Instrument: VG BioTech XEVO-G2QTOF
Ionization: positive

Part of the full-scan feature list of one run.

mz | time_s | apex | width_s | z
632.237 | 672 | 8.8e2 | 2 | -
657.304 | 672 | 7.4e2 | 1 | -
657.292 | 673 | 1.4e3 | 1 | 1
621.286 | 673 | 8.6e2 | 2 | -
639.276 | 673 | 8.2e2 | 1 | -
240.156 | 673 | 5.9e2 | 3 | -
640.284 | 674 | 9.6e2 | 2 | 1
184.133 | 674 | 6.1e2 | 5 | -
565.240 | 675 | 6.9e2 | 1 | -
153.138 | 675 | 6.4e2 | 7 | -
565.244 | 676 | 8.5e2 | 1 | 1
595.273 | 676 | 9.7e2 | 1 | -
621.259 | 676 | 7.5e2 | 1 | -
171.148 | 676 | 6.2e2 | 5 | -
565.251 | 676 | 5.7e2 | 1 | -
146.981 | 677 | 6.7e2 | 2 | -
354.408 | 677 | 5.5e2 | 1 | -
621.277 | 677 | 9.5e2 | 2 | -
384.347 | 678 | 1.2e3 | 4 | 1
592.258 | 678 | 6.7e2 | 0 | -
422.305 | 678 | 1.0e3 | 3 | 1
130.158 | 678 | 5.7e2 | 4 | -
225.168 | 679 | 1.1e3 | 7 | -
622.287 | 679 | 6.4e2 | 1 | -
624.285 | 679 | 1.1e3 | 0 | -
339.345 | 679 | 9.8e2 | 3 | -
621.270 | 679 | 9.7e2 | 3 | -
624.290 | 680 | 1.8e3 | 1 | -
104.107 | 680 | 9.4e2 | 9 | -
226.180 | 680 | 7.0e2 | 4 | -
622.275 | 680 | 9.6e2 | 3 | -
661.241 | 680 | 6.5e2 | 1 | -
171.150 | 681 | 6.7e2 | 3 | -
240.157 | 681 | 6.5e2 | 1 | -
622.285 | 681 | 7.1e2 | 1 | -
245.115 | 681 | 7.0e2 | 6 | -
158.117 | 681 | 5.5e2 | 6 | -
240.160 | 681 | 6.4e2 | 2 | -
225.165 | 682 | 8.7e2 | 2 | -
639.288 | 682 | 7.2e2 | 1 | -
130.160 | 682 | 7.7e2 | 1 | -
593.262 | 682 | 8.0e2 | 1 | -
184.134 | 682 | 6.3e2 | 2 | -
128.106 | 682 | 1.5e3 | 11 | -
289.140 | 682 | 5.7e2 | 3 | -
621.266 | 682 | 6.0e2 | 2 | -
525.227 | 682 | 5.9e2 | 5 | -
1251.561 | 683 | 7.6e2 | 1 | -
647.253 | 684 | 1.3e3 | 4 | -
638.272 | 684 | 8.1e2 | 2 | -
1252.521 | 684 | 1.8e3 | 1 | 1
1216.582 | 684 | 1.0e3 | 2 | -
638.282 | 684 | 6.2e2 | 2 | -
621.274 | 684 | 5.5e2 | 1 | -
622.279 | 684 | 1.8e3 | 2 | -
1216.606 | 684 | 9.4e2 | 1 | -
671.266 | 684 | 6.7e2 | 2 | -
656.281 | 685 | 1.8e3 | 3 | -
623.286 | 685 | 1.5e3 | 3 | 1
640.286 | 685 | 1.1e3 | 2 | -
128.105 | 685 | 6.9e2 | 1 | -
652.287 | 685 | 1.1e3 | 3 | -
657.283 | 685 | 5.8e2 | 4 | 1
1253.519 | 685 | 1.1e3 | 2 | 1
608.239 | 685 | 9.1e2 | 2 | -
274.135 | 685 | 7.0e2 | 2 | -
675.258 | 687 | 7.2e2 | 3 | -
637.303 | 687 | 1.4e3 | 3 | 1
338.339 | 687 | 5.6e2 | 3 | -
225.167 | 688 | 6.6e2 | 5 | -
338.343 | 688 | 6.6e2 | 1 | 1
310.310 | 689 | 1.3e3 | 2 | -
284.295 | 689 | 8.0e2 | 3 | 1
281.295 | 689 | 1.4e3 | 2 | -
167.033 | 689 | 7.3e2 | 4 | 1
593.274 | 690 | 7.2e2 | 2 | -
226.179 | 690 | 5.6e2 | 3 | -
942.618 | 690 | 6.0e2 | 1 | -
645.235 | 690 | 8.0e2 | 1 | -
149.023 | 690 | 1.7e3 | 3 | -
279.159 | 690 | 7.5e2 | 3 | -
430.244 | 690 | 1.2e3 | 2 | -
336.325 | 690 | 8.0e2 | 2 | 1
289.141 | 691 | 5.5e2 | 6 | -
490.291 | 691 | 6.4e2 | 2 | -
854.559 | 691 | 5.9e2 | 1 | -
809.533 | 691 | 1.0e3 | 1 | -
899.588 | 691 | 5.6e2 | 1 | -
854.585 | 691 | 5.6e2 | 1 | -
430.250 | 692 | 5.8e2 | 1 | -
899.603 | 692 | 6.1e2 | 1 | 1
942.646 | 692 | 6.0e2 | 1 | -
765.530 | 692 | 5.9e2 | 1 | -
766.507 | 692 | 5.6e2 | 1 | -
392.291 | 692 | 8.0e2 | 1 | -
512.302 | 692 | 5.8e2 | 2 | -
810.537 | 692 | 8.6e2 | 1 | -
941.631 | 693 | 1.0e3 | 1 | 1
897.607 | 693 | 1.8e3 | 1 | -
941.585 | 693 | 7.6e2 | 1 | -
